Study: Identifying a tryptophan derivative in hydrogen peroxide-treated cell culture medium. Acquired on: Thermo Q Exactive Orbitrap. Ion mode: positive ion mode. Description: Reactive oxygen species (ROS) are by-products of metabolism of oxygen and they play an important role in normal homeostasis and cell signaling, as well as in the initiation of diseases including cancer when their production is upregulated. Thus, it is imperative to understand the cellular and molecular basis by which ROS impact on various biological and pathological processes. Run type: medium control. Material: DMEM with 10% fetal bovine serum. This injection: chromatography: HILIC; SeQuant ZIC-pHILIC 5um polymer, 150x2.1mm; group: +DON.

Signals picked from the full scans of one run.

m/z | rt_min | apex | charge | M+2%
179.0635 | 3.34 | 5.1e5 | - | -
128.1071 | 3.34 | 3.2e5 | - | -
245.1854 | 3.34 | 2.9e5 | - | -
268.1745 | 3.34 | 2.6e5 | - | -
211.1226 | 3.34 | 2.2e5 | - | -
220.1326 | 3.34 | 1.9e5 | - | -
248.1273 | 3.34 | 1.8e5 | - | -
214.1795 | 3.34 | 1.4e5 | - | -
131.1179 | 3.34 | 1.4e5 | - | -
248.1486 | 3.34 | 1.1e5 | - | -
220.1537 | 3.34 | 1.0e5 | - | -
330.2113 | 3.34 | 1.0e5 | - | -
194.1536 | 3.34 | 9.0e4 | - | -
221.0150 | 3.34 | 8.7e4 | - | -
333.9536 | 3.34 | 7.2e4 | - | -
326.2162 | 3.34 | 7.0e4 | - | -
309.1898 | 3.34 | 6.6e4 | - | -
156.1017 | 3.36 | 4.2e5 | - | -
167.1065 | 3.36 | 3.9e5 | - | -
256.0960 | 3.36 | 3.6e5 | - | -
215.1275 | 3.36 | 3.6e5 | - | -
326.1970 | 3.36 | 3.5e5 | - | -
174.1486 | 3.36 | 3.3e5 | - | -
212.1390 | 3.36 | 3.3e5 | - | -
190.1434 | 3.36 | 3.1e5 | - | -
144.0653 | 3.36 | 2.7e5 | - | -
109.1015 | 3.36 | 2.6e5 | - | -
229.0967 | 3.36 | 2.5e5 | - | -
185.1168 | 3.36 | 2.4e5 | - | -
197.1169 | 3.36 | 2.4e5 | - | -
233.1375 | 3.36 | 2.3e5 | - | -
282.1900 | 3.36 | 2.1e5 | - | -
206.0571 | 3.36 | 2.0e5 | - | -
271.1757 | 3.36 | 2.0e5 | - | -
115.0756 | 3.36 | 1.8e5 | - | -
266.1592 | 3.36 | 1.8e5 | - | -
390.2269 | 3.36 | 1.7e5 | - | -
255.0967 | 3.36 | 1.6e5 | - | -
348.3097 | 3.36 | 1.5e5 | - | -
249.1326 | 3.36 | 1.5e5 | - | -
315.2634 | 3.36 | 1.5e5 | - | -
256.7057 | 3.36 | 1.3e5 | - | -
158.1174 | 3.36 | 1.3e5 | - | -
238.0346 | 3.36 | 1.3e5 | - | -
213.1467 | 3.36 | 1.2e5 | - | -
213.1115 | 3.36 | 1.2e5 | - | -
72.0450 | 3.36 | 1.2e5 | - | -
383.7332 | 3.36 | 1.1e5 | - | -
250.1642 | 3.36 | 1.1e5 | - | -
243.1445 | 3.36 | 1.1e5 | - | -
107.0858 | 3.36 | 1.0e5 | - | -
257.1374 | 3.36 | 8.9e4 | - | -
236.1275 | 3.36 | 8.6e4 | - | -
258.1117 | 3.36 | 8.3e4 | - | -
195.1012 | 3.36 | 8.2e4 | - | -
210.1482 | 3.36 | 7.0e4 | - | -
362.2523 | 3.36 | 6.9e4 | - | -
312.2007 | 3.36 | 5.9e4 | - | -
422.1422 | 3.40 | 4.8e5 | - | -
230.1493 | 3.40 | 4.4e5 | - | -
229.1542 | 3.40 | 4.1e5 | - | -
251.1482 | 3.40 | 4.0e5 | - | -
180.1016 | 3.40 | 4.0e5 | - | -
201.1117 | 3.40 | 3.8e5 | - | -
323.1690 | 3.40 | 3.6e5 | - | -
340.1955 | 3.40 | 3.2e5 | - | -
184.0601 | 3.40 | 3.1e5 | - | -
231.1698 | 3.40 | 3.0e5 | - | -
218.1382 | 3.40 | 2.8e5 | - | -
208.0962 | 3.40 | 2.8e5 | - | -
222.1328 | 3.40 | 2.7e5 | - | -
219.1223 | 3.40 | 2.6e5 | - | -
101.0601 | 3.40 | 2.6e5 | - | -
234.1331 | 3.40 | 2.6e5 | - | -
236.1488 | 3.40 | 2.5e5 | - | -
270.1536 | 3.40 | 2.5e5 | - | -
221.1379 | 3.40 | 2.4e5 | - | -
202.0859 | 3.40 | 2.3e5 | - | -
173.1282 | 3.40 | 2.1e5 | - | -
227.1273 | 3.40 | 2.1e5 | - | -
111.1171 | 3.40 | 1.9e5 | - | -
199.0960 | 3.40 | 1.9e5 | - | -
161.1282 | 3.40 | 1.9e5 | - | -
229.0855 | 3.40 | 1.8e5 | - | -
281.1745 | 3.40 | 1.8e5 | - | -
155.1064 | 3.40 | 1.7e5 | - | -
245.1376 | 3.40 | 1.6e5 | - | -
219.0757 | 3.40 | 1.6e5 | - | -
189.1118 | 3.40 | 1.6e5 | - | -
184.1329 | 3.40 | 1.5e5 | - | -
287.2319 | 3.40 | 1.5e5 | - | -
153.0907 | 3.40 | 1.5e5 | - | -
218.0954 | 3.40 | 1.5e5 | - | -
165.0908 | 3.40 | 1.4e5 | - | -
199.1324 | 3.40 | 1.3e5 | - | -
219.1122 | 3.40 | 1.3e5 | - | -
179.1064 | 3.40 | 1.3e5 | - | -
453.3423 | 3.40 | 1.2e5 | - | -
111.0807 | 3.40 | 1.2e5 | - | -
141.0909 | 3.40 | 1.2e5 | - | -
